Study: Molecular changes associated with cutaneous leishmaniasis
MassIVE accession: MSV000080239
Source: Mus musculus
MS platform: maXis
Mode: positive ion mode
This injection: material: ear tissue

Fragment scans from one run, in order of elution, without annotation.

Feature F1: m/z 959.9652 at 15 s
90.9798 | 55; 158.9680 | 44; 171.0540 | 20; 176.9436 | 14; 177.0660 | 22; 216.9271 | 15; 219.0869 | 86; 226.9563 | 100; 240.0420 | 14; 242.9290 | 25; 255.9946 | 16; 278.8992 | 19; 322.8950 | 20; 430.9248 | 14; 516.9018 | 14; 742.9435 | 14; 876.7642 | 15; 959.9610 | 47

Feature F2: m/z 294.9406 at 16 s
80.9501 | 10; 86.0964 | 7; 90.9801 | 100; 104.1102 | 3; 108.9868 | 10; 168.9664 | 11; 176.0317 | 8; 180.9124 | 10; 226.9548 | 28

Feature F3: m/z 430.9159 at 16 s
80.9513 | 23; 90.9796 | 100; 98.9245 | 18; 104.1117 | 14; 134.0198 | 12; 135.0008 | 11; 150.0182 | 18; 158.9664 | 22; 168.9653 | 16; 177.0650 | 10; 186.9162 | 10; 204.9242 | 19; 226.9600 | 10; 252.0008 | 10; 254.9057 | 8; 259.0172 | 8; 280.0925 | 7; 343.0334 | 11

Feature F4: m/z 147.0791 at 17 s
83.0203 | 4; 84.0477 | 100; 84.0827 | 25; 85.0852 | 3; 102.0551 | 2; 112.1158 | 3; 116.1119 | 3; 129.1456 | 3; 130.0526 | 14; 130.0818 | 3; 147.0780 | 3

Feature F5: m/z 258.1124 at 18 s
80.9504 | 21; 82.9481 | 9; 86.0993 | 69; 87.1029 | 5; 98.9862 | 42; 102.0995 | 2; 104.1106 | 44; 106.9945 | 3; 117.0002 | 2; 125.0030 | 100; 126.0052 | 4; 143.0134 | 9; 164.9348 | 7; 166.0656 | 7; 184.0755 | 57; 185.0784 | 3; 256.2614 | 5; 258.1121 | 29

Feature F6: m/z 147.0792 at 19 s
78.0090 | 3; 84.0472 | 100; 84.0835 | 22; 85.0305 | 4; 113.0614 | 4; 130.0536 | 11; 131.0584 | 4; 147.0786 | 4

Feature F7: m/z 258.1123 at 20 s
80.9497 | 10; 82.9475 | 16; 86.0999 | 90; 87.1016 | 7; 98.9877 | 48; 104.1101 | 53; 105.1131 | 6; 106.1164 | 6; 116.9955 | 10; 125.0038 | 100; 126.0062 | 6; 136.9412 | 8; 143.0108 | 7; 155.0424 | 6; 164.9369 | 7; 184.0762 | 50; 197.9302 | 6; 258.1106 | 16

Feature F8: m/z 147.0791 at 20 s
84.0249 | 4; 84.0478 | 100; 84.0837 | 15; 85.0201 | 4; 85.0549 | 4; 95.0179 | 5; 118.0679 | 5; 128.1031 | 5; 128.9521 | 4; 130.0540 | 12

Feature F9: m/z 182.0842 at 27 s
74.9548 | 23; 84.9509 | 21; 91.0574 | 100; 95.0521 | 37; 95.9788 | 25; 97.9725 | 53; 113.9673 | 54; 118.9236 | 23; 118.9420 | 23; 119.0517 | 35; 123.0476 | 28; 131.9785 | 69; 136.0803 | 32; 136.9568 | 43; 154.9640 | 33; 159.9411 | 17; 159.9714 | 23; 165.0546 | 30

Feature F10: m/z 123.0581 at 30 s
80.0519 | 41; 84.0463 | 6; 96.0472 | 30; 103.0604 | 10; 123.0580 | 100

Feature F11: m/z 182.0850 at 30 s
87.8887 | 12; 90.9499 | 45; 91.0583 | 26; 95.0523 | 19; 95.9760 | 8; 97.9717 | 44; 108.9605 | 8; 113.9676 | 100; 115.9771 | 10; 118.9451 | 32; 123.0462 | 22; 123.9503 | 8; 127.9465 | 9; 131.9773 | 61; 134.0645 | 9; 136.0780 | 23; 136.9589 | 8; 147.0448 | 14

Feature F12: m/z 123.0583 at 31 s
78.0369 | 9; 80.0521 | 100; 81.0572 | 8; 96.0475 | 6; 106.0276 | 13; 123.0596 | 96

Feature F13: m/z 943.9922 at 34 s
205.0378 | 9; 392.8220 | 20; 494.7097 | 12; 603.7213 | 10; 640.7756 | 9; 645.6268 | 9; 677.9017 | 9; 731.8133 | 10; 758.6888 | 10; 766.2521 | 15; 789.9933 | 10; 813.6837 | 8; 831.5368 | 19; 834.9597 | 12; 841.4023 | 15; 930.4243 | 16; 943.9951 | 100

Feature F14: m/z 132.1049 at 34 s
74.9767 | 9; 80.9956 | 8; 83.9975 | 11; 84.9621 | 8; 86.1002 | 100; 108.9634 | 11

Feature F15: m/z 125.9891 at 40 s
84.9629 | 100; 97.0024 | 3; 102.9727 | 43; 106.9458 | 4; 112.9519 | 3; 120.9835 | 16; 125.9924 | 3

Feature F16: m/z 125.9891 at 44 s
74.9800 | 9; 84.9630 | 100; 102.9706 | 32; 118.9687 | 4; 120.9817 | 10

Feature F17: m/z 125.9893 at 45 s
74.9794 | 12; 84.9623 | 100; 102.9719 | 23; 120.9828 | 13

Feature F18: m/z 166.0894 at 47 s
79.0591 | 14; 84.9623 | 44; 88.0460 | 6; 95.0494 | 6; 102.9741 | 18; 103.0569 | 35; 105.0490 | 5; 108.9589 | 10; 120.0831 | 100; 120.9832 | 12; 121.0888 | 7; 124.0856 | 12; 131.0539 | 5; 136.9860 | 6; 138.9944 | 5; 149.1359 | 5; 151.0541 | 5; 166.0886 | 7

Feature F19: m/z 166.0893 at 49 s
79.0578 | 3; 80.0530 | 3; 84.9636 | 54; 91.0539 | 4; 93.0728 | 5; 102.9729 | 17; 103.0568 | 48; 104.0571 | 4; 105.0526 | 3; 105.0751 | 3; 107.0512 | 5; 118.9439 | 5; 120.0843 | 100; 120.9707 | 3; 120.9845 | 5; 121.0869 | 8; 136.9593 | 4; 138.9887 | 2

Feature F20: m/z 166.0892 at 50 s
79.0567 | 12; 84.9626 | 46; 93.0683 | 5; 95.0512 | 2; 102.0512 | 2; 102.9708 | 9; 103.0572 | 46; 104.0640 | 3; 105.0459 | 8; 108.9164 | 2; 119.0839 | 2; 120.0831 | 100; 120.9830 | 3; 121.0857 | 6; 131.9993 | 2; 149.0609 | 2; 150.9553 | 2

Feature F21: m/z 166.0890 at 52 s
79.0557 | 4; 84.9630 | 53; 89.9645 | 3; 91.0563 | 4; 94.0768 | 4; 102.9723 | 10; 103.0572 | 39; 107.0497 | 7; 107.0813 | 4; 118.9402 | 3; 119.0787 | 4; 120.0834 | 100; 121.0121 | 3; 121.0898 | 4; 125.9897 | 4; 136.9583 | 7; 138.9927 | 4

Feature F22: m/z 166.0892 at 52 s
79.0579 | 11; 83.0644 | 6; 84.9631 | 74; 90.9527 | 2; 92.0622 | 3; 93.0701 | 3; 102.9735 | 14; 103.0566 | 59; 104.0629 | 5; 107.0508 | 7; 119.0413 | 4; 120.0840 | 100; 120.9860 | 8; 121.0877 | 10; 122.0914 | 3; 136.9569 | 3; 138.9979 | 4; 143.9980 | 3

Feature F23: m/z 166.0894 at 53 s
79.0568 | 4; 80.0532 | 4; 83.0636 | 3; 84.9631 | 59; 93.0728 | 21; 94.0757 | 4; 102.9712 | 11; 103.0578 | 51; 105.0702 | 5; 120.0835 | 100; 120.9817 | 7; 121.0854 | 4; 124.0896 | 7; 125.0067 | 4; 136.9632 | 6; 138.9968 | 7; 144.0024 | 5; 149.0702 | 4

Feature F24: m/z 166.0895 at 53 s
79.0567 | 18; 84.9621 | 51; 93.0740 | 7; 102.9736 | 22; 103.0569 | 44; 105.0489 | 7; 108.9607 | 2; 118.9444 | 6; 120.0610 | 3; 120.0845 | 100; 120.9826 | 6; 121.0677 | 3; 121.0892 | 9; 124.0907 | 11; 131.0516 | 3; 138.9946 | 4; 143.9968 | 3; 166.0913 | 3

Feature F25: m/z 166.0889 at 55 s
79.0575 | 14; 84.0195 | 4; 84.9626 | 52; 90.9459 | 3; 91.0582 | 4; 93.0746 | 7; 102.9735 | 8; 103.0573 | 55; 104.0031 | 5; 105.0469 | 6; 118.9433 | 4; 119.9724 | 2; 120.0840 | 100; 120.9823 | 11; 121.0884 | 10; 124.0886 | 5; 138.9946 | 4

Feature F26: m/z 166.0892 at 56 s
79.0592 | 2; 84.9629 | 47; 93.0726 | 3; 102.9724 | 8; 103.0576 | 36; 104.0633 | 7; 120.0834 | 100; 120.9834 | 3; 121.0662 | 3; 121.0856 | 4; 121.9699 | 2; 137.9561 | 4; 166.0882 | 2

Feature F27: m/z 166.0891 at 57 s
79.0560 | 4; 84.9630 | 43; 91.0582 | 4; 93.0720 | 8; 102.9730 | 9; 103.0575 | 39; 107.0503 | 4; 116.9573 | 3; 120.0831 | 100; 120.9840 | 15; 121.0846 | 7; 124.0887 | 5; 131.0488 | 4; 137.0911 | 4; 140.9769 | 5; 146.0305 | 5; 149.0043 | 4; 166.0879 | 3

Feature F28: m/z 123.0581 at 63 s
78.0334 | 10; 80.0520 | 75; 96.0478 | 34; 123.0585 | 100

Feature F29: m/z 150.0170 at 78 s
79.0009 | 14; 79.0560 | 6; 84.9633 | 100; 86.9947 | 12; 88.0208 | 12; 102.9720 | 7; 104.0130 | 17; 105.9653 | 8; 106.0305 | 7; 118.9096 | 8; 120.9842 | 13; 121.9676 | 9; 122.0255 | 10; 123.0167 | 10; 130.9686 | 12; 144.9483 | 12; 146.0351 | 12; 150.0193 | 10

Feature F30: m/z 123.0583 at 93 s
78.0349 | 8; 80.0528 | 100; 81.0757 | 7; 97.0094 | 11; 123.0585 | 86

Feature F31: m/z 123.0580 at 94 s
80.0520 | 61; 96.0480 | 38; 98.9884 | 6; 106.0315 | 7; 123.0581 | 100

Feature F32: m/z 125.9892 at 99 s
74.9809 | 8; 84.9628 | 100; 85.0021 | 4; 88.9578 | 4; 102.9728 | 15; 120.9806 | 8

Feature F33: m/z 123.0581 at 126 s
80.0540 | 100; 95.0633 | 8; 96.0283 | 7; 96.0479 | 34; 105.0486 | 4; 106.0340 | 4; 123.0579 | 70

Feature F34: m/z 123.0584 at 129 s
80.0527 | 74; 96.0425 | 4; 108.0578 | 9; 123.0576 | 100

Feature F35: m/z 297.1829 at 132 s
84.0837 | 100; 85.0844 | 14; 91.0050 | 14; 95.0623 | 19; 109.0743 | 18; 110.0620 | 15; 111.0941 | 14; 112.0932 | 21; 123.1200 | 22; 129.1057 | 22; 136.0668 | 55; 140.0358 | 24; 152.0674 | 21; 155.0878 | 16; 206.0869 | 50; 224.0988 | 34; 225.1021 | 17; 297.1818 | 28

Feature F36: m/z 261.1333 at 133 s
84.0497 | 11; 84.0822 | 15; 89.0481 | 10; 91.0581 | 15; 102.0484 | 11; 112.0909 | 9; 114.0978 | 11; 119.0364 | 9; 120.0815 | 15; 121.0819 | 9; 123.1231 | 9; 159.0712 | 9; 160.0813 | 11; 161.0974 | 9; 173.0102 | 9; 184.9649 | 11; 199.0691 | 11; 261.1357 | 100

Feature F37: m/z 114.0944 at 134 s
79.0598 | 17; 90.9509 | 86; 95.0518 | 11; 96.0840 | 5; 101.9466 | 5; 108.9634 | 58; 114.0947 | 100

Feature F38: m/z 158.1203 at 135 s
79.0578 | 6; 80.0634 | 3; 81.0728 | 19; 85.0312 | 3; 90.9516 | 5; 91.0568 | 5; 93.0715 | 10; 95.0891 | 100; 97.0099 | 2; 97.0667 | 6; 99.0277 | 2; 103.0572 | 2; 105.0465 | 3; 123.0857 | 2; 141.0962 | 7

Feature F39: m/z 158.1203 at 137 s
77.0080 | 3; 79.0581 | 15; 80.0642 | 6; 81.0377 | 2; 81.0735 | 20; 91.0586 | 3; 92.0589 | 3; 93.0727 | 16; 95.0486 | 3; 95.0883 | 100; 96.0875 | 3; 97.0708 | 7; 98.1022 | 5; 105.0459 | 6; 139.0969 | 3; 141.0941 | 9; 153.0241 | 3; 154.2003 | 3

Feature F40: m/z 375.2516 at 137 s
79.0567 | 22; 81.0737 | 8; 83.0888 | 30; 86.0633 | 7; 93.0727 | 7; 97.1034 | 33; 100.1135 | 5; 107.0886 | 26; 124.1153 | 10; 125.0983 | 34; 126.1020 | 5; 135.0836 | 12; 142.1251 | 21; 152.1101 | 9; 153.0939 | 11; 170.1204 | 100; 171.1223 | 7; 188.1309 | 7

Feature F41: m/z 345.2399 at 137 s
79.0587 | 18; 81.0731 | 51; 83.0886 | 53; 93.0735 | 25; 95.0881 | 78; 97.1033 | 29; 107.0886 | 16; 109.1035 | 100; 110.1024 | 15; 119.0889 | 30; 123.0817 | 26; 124.1158 | 16; 125.0995 | 40; 141.0941 | 19; 155.1087 | 51; 170.1219 | 94; 172.1354 | 34; 173.1203 | 36

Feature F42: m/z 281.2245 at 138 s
79.0567 | 16; 81.0731 | 100; 82.0686 | 9; 84.0842 | 42; 95.0491 | 8; 95.0887 | 9; 97.0670 | 18; 103.0576 | 10; 107.0552 | 10; 120.0830 | 10; 123.0844 | 12; 123.1203 | 65; 124.0781 | 9; 142.0889 | 15; 180.1418 | 12; 190.1273 | 8; 208.1357 | 71; 281.2250 | 31

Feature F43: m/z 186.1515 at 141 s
79.0577 | 20; 80.0616 | 3; 81.0730 | 100; 82.0761 | 4; 83.0885 | 9; 85.0686 | 2; 91.0566 | 4; 95.0891 | 6; 97.1036 | 5; 107.0894 | 3; 109.1039 | 3; 123.1199 | 12; 124.1224 | 3; 125.1022 | 2; 133.1050 | 4; 169.1249 | 10; 170.1251 | 3; 186.1534 | 6

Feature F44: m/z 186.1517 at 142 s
79.0571 | 23; 81.0731 | 100; 82.0761 | 7; 83.0885 | 7; 91.0588 | 6; 93.0720 | 3; 95.0875 | 6; 105.0729 | 5; 107.0883 | 3; 109.1047 | 4; 123.1188 | 10; 133.1050 | 2; 151.1139 | 2; 169.1247 | 8; 186.1525 | 7

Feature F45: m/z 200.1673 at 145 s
79.0574 | 26; 81.0729 | 100; 82.0760 | 9; 83.0883 | 7; 85.0684 | 4; 91.0572 | 6; 93.0736 | 14; 95.0886 | 99; 96.0908 | 6; 97.0691 | 3; 105.0477 | 6; 105.0720 | 4; 107.0897 | 4; 119.0882 | 5; 147.1191 | 9; 165.1316 | 10; 183.1418 | 7; 200.1657 | 4

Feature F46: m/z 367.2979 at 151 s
79.0573 | 79; 81.0734 | 98; 91.0576 | 47; 93.0730 | 100; 95.0891 | 73; 105.0732 | 40; 107.0892 | 35; 119.0884 | 23; 121.1047 | 34; 131.0884 | 25; 133.1035 | 23; 135.1198 | 21; 145.1045 | 19; 287.2386 | 25; 315.2345 | 52; 332.2607 | 20; 333.2466 | 45; 367.2996 | 33

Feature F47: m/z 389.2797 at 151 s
79.0563 | 23; 81.0741 | 33; 83.0882 | 7; 91.0571 | 15; 93.0731 | 9; 95.0881 | 19; 97.0683 | 9; 105.0462 | 6; 107.0878 | 7; 111.0827 | 7; 123.0832 | 6; 139.0111 | 4; 155.0201 | 4; 157.0163 | 4; 172.0196 | 7; 253.1533 | 4; 372.3404 | 4; 389.2793 | 100

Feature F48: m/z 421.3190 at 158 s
81.0751 | 8; 91.0572 | 5; 93.0720 | 4; 119.0869 | 5; 125.0730 | 4; 126.0575 | 4; 208.1438 | 9; 209.1319 | 16; 218.1326 | 8; 275.1780 | 9; 292.2039 | 19; 293.1921 | 7; 302.1901 | 14; 376.2617 | 100; 377.2623 | 25; 378.2660 | 4; 386.3073 | 4; 394.2739 | 7

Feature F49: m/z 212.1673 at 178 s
79.0580 | 64; 81.0739 | 100; 83.0887 | 19; 84.0831 | 14; 86.9062 | 13; 91.0577 | 47; 93.0709 | 39; 95.0557 | 29; 95.0875 | 58; 105.0722 | 23; 107.0517 | 21; 112.0783 | 15; 119.0877 | 16; 126.1314 | 16; 130.0785 | 14; 159.1204 | 20; 177.1365 | 14; 190.0970 | 14

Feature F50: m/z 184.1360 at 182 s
79.0331 | 17; 79.0577 | 70; 81.0371 | 14; 81.0727 | 100; 82.0739 | 14; 83.0512 | 14; 83.0916 | 16; 91.0583 | 50; 93.0755 | 25; 103.0508 | 15; 107.0885 | 24; 109.0674 | 16; 116.9735 | 38; 121.1051 | 78; 131.0888 | 24; 142.1235 | 15; 176.0142 | 18; 184.1335 | 25

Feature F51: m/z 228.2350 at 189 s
81.0725 | 11; 88.0785 | 17; 102.0953 | 7; 103.0586 | 6; 118.9660 | 16; 148.0958 | 7; 165.1277 | 4; 187.0192 | 4; 213.1192 | 5; 220.2671 | 4; 228.2369 | 100

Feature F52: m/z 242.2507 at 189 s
79.0550 | 7; 81.0739 | 11; 88.0791 | 17; 89.0648 | 11; 93.0751 | 9; 96.0848 | 13; 102.0944 | 11; 105.0702 | 8; 115.0630 | 9; 119.0862 | 7; 121.1044 | 10; 131.0905 | 9; 133.1012 | 8; 162.1018 | 7; 171.0033 | 7; 187.1682 | 8; 214.8951 | 11; 242.2527 | 100

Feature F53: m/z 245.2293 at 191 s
79.0579 | 22; 81.0719 | 33; 91.0571 | 100; 93.0750 | 30; 95.0521 | 24; 95.0915 | 20; 105.0463 | 22; 105.0727 | 24; 107.0884 | 38; 109.1047 | 19; 119.0878 | 40; 121.1046 | 26; 124.0868 | 28; 133.1051 | 23; 147.1209 | 25; 161.1366 | 35; 175.1523 | 42; 245.2263 | 56

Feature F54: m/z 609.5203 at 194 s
79.0606 | 55; 81.0732 | 100; 83.0878 | 86; 91.0569 | 54; 93.0726 | 55; 95.0869 | 68; 96.0939 | 37; 100.0798 | 23; 104.1098 | 25; 109.1048 | 49; 111.0834 | 19; 125.0960 | 26; 129.1252 | 22; 151.0058 | 21; 155.1076 | 41; 184.0788 | 79; 189.1305 | 20; 220.2272 | 21

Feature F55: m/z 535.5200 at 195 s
79.0572 | 5; 81.0730 | 16; 83.0894 | 8; 86.0634 | 4; 88.0787 | 8; 93.0727 | 6; 95.0879 | 17; 97.1042 | 6; 102.0940 | 10; 107.0882 | 5; 109.1052 | 7; 116.1101 | 4; 123.1205 | 5; 245.2320 | 3; 256.2660 | 100; 257.2683 | 17; 263.2388 | 5; 280.2631 | 5

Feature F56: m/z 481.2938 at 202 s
81.0728 | 7; 95.0895 | 5; 105.0771 | 8; 107.0873 | 6; 108.0577 | 7; 121.0937 | 10; 135.1256 | 6; 177.0662 | 6; 180.1414 | 7; 184.0780 | 5; 188.9948 | 10; 195.9997 | 5; 245.1501 | 8; 337.2847 | 10; 341.3069 | 6; 355.2271 | 34; 356.2262 | 9; 481.2951 | 100

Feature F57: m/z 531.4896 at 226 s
79.0570 | 17; 81.0733 | 78; 82.0684 | 12; 83.0166 | 9; 84.0833 | 16; 86.0632 | 9; 93.0736 | 16; 95.0877 | 22; 107.0864 | 10; 109.0699 | 10; 110.0610 | 9; 123.1196 | 100; 124.1239 | 17; 392.3539 | 16; 393.3594 | 17; 458.4043 | 71; 459.4037 | 29; 531.4925 | 53

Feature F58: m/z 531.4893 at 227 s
81.0732 | 100; 82.0681 | 11; 84.0833 | 30; 95.0884 | 28; 97.1037 | 13; 109.1034 | 12; 110.0621 | 21; 121.1031 | 15; 123.1193 | 81; 124.1230 | 15; 392.3607 | 25; 393.3580 | 15; 394.3702 | 14; 430.4153 | 11; 458.4029 | 51; 459.4042 | 24; 460.4184 | 18; 531.4873 | 42

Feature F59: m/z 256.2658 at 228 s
93.0748 | 7; 95.0907 | 10; 97.0648 | 7; 106.9628 | 4; 110.9592 | 8; 133.9725 | 3; 136.9526 | 6; 159.1159 | 7; 256.2674 | 100

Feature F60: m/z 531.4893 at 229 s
79.0593 | 16; 81.0732 | 100; 83.0835 | 13; 84.0842 | 30; 95.0877 | 26; 97.1034 | 11; 109.1056 | 8; 110.0670 | 17; 123.0819 | 8; 123.1190 | 84; 124.1220 | 14; 292.2010 | 8; 392.3498 | 46; 430.4086 | 13; 458.3996 | 51; 459.4040 | 12; 460.4126 | 16; 531.4916 | 52

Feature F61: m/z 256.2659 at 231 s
79.0530 | 7; 84.0942 | 5; 96.0812 | 8; 100.0810 | 9; 126.9691 | 4; 130.1261 | 6; 142.1276 | 8; 144.1387 | 7; 167.0679 | 7; 170.0919 | 4; 170.9925 | 6; 172.1163 | 6; 224.1785 | 10; 238.2612 | 6; 253.8777 | 6; 254.2501 | 6; 256.2666 | 100

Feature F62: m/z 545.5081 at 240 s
79.0592 | 13; 81.0719 | 58; 82.0778 | 12; 84.0848 | 34; 86.1006 | 15; 93.0738 | 9; 95.0880 | 38; 97.1020 | 16; 107.0850 | 10; 110.0646 | 17; 123.1207 | 100; 124.1224 | 9; 125.0008 | 12; 135.1216 | 9; 472.4127 | 19; 473.4177 | 11; 475.4369 | 9; 545.5055 | 39

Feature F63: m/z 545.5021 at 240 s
79.0573 | 9; 81.0732 | 92; 84.0851 | 29; 86.0987 | 9; 92.0630 | 9; 105.0719 | 22; 110.0626 | 54; 121.1054 | 11; 123.1205 | 84; 177.1115 | 10; 184.0742 | 18; 264.2009 | 9; 406.3687 | 22; 444.4255 | 11; 471.4065 | 16; 472.4165 | 100; 473.4228 | 32; 543.4808 | 13

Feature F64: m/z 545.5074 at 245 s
81.0735 | 100; 84.0834 | 27; 95.0873 | 21; 109.1065 | 17; 110.0602 | 13; 111.0796 | 7; 123.0866 | 6; 123.1189 | 95; 124.1229 | 14; 183.1408 | 7; 184.0776 | 17; 186.0783 | 6; 305.3228 | 8; 406.3736 | 17; 472.4214 | 35; 473.4163 | 17; 474.4223 | 10; 545.5048 | 54

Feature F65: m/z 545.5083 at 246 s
79.0604 | 10; 81.0727 | 95; 84.0854 | 33; 93.0728 | 10; 95.0878 | 29; 100.0452 | 8; 110.0639 | 11; 123.0828 | 8; 123.1189 | 100; 184.0766 | 8; 389.3339 | 9; 406.3636 | 13; 407.3825 | 9; 444.4181 | 8; 472.4151 | 52; 473.4183 | 9; 474.4254 | 13; 545.5029 | 84

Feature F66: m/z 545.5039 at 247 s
81.0733 | 69; 82.0772 | 9; 83.0527 | 7; 84.0833 | 21; 93.0732 | 7; 95.0902 | 12; 110.0625 | 13; 121.1051 | 7; 123.1193 | 100; 124.1240 | 15; 184.0770 | 7; 406.3810 | 13; 444.4161 | 16; 472.4120 | 12; 473.4178 | 12; 474.4270 | 24; 475.4337 | 12; 545.4986 | 35

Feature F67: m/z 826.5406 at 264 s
86.0995 | 20; 104.1114 | 2; 125.0028 | 14; 184.0762 | 100; 185.0799 | 4; 826.5445 | 2

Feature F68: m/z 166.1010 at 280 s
84.0505 | 13; 107.0594 | 5; 124.0897 | 100; 166.0991 | 17

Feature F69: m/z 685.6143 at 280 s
81.0722 | 58; 91.0567 | 22; 93.0723 | 45; 95.0882 | 100; 105.0726 | 26; 107.0893 | 35; 109.1037 | 63; 119.0875 | 37; 121.1041 | 26; 123.1225 | 25; 135.1201 | 42; 147.1195 | 28; 149.1351 | 41; 159.1206 | 22; 161.1340 | 25; 163.1495 | 30; 173.1358 | 21; 285.2603 | 17

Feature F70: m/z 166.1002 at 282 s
83.0633 | 7; 120.0838 | 11; 120.9564 | 8; 124.0910 | 100; 125.0850 | 19; 142.9690 | 12; 166.1005 | 29

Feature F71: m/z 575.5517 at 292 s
81.0730 | 99; 82.0770 | 10; 84.0845 | 13; 95.0877 | 21; 123.1199 | 100; 124.1225 | 15; 125.0739 | 8; 140.0737 | 10; 172.0779 | 14; 292.2110 | 9; 414.9493 | 8; 436.4117 | 7; 437.4231 | 11; 474.4716 | 10; 502.4629 | 35; 503.4622 | 14; 573.5417 | 20; 575.5493 | 42

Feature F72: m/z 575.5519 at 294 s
79.0611 | 10; 81.0733 | 41; 84.0845 | 11; 93.0731 | 8; 95.0898 | 23; 110.0651 | 13; 123.1203 | 100; 124.1198 | 7; 152.1179 | 7; 155.0924 | 11; 184.0747 | 13; 196.1347 | 9; 500.4555 | 26; 502.4641 | 26; 503.4676 | 14; 558.4603 | 15; 573.5310 | 13; 575.5536 | 81

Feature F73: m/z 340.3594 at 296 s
81.0382 | 44; 83.0889 | 100; 86.1008 | 27; 88.0775 | 94; 95.0898 | 31; 97.1042 | 27; 100.0770 | 29; 102.0940 | 34; 135.1169 | 19; 143.0037 | 28; 144.1409 | 33; 147.1207 | 35; 167.1492 | 29; 199.8680 | 39; 200.2013 | 28; 254.2557 | 24; 265.2643 | 41; 338.3344 | 64

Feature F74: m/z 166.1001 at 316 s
82.9352 | 9; 83.0632 | 33; 107.0639 | 17; 124.0904 | 100; 125.0813 | 7; 125.8461 | 4; 166.0991 | 25
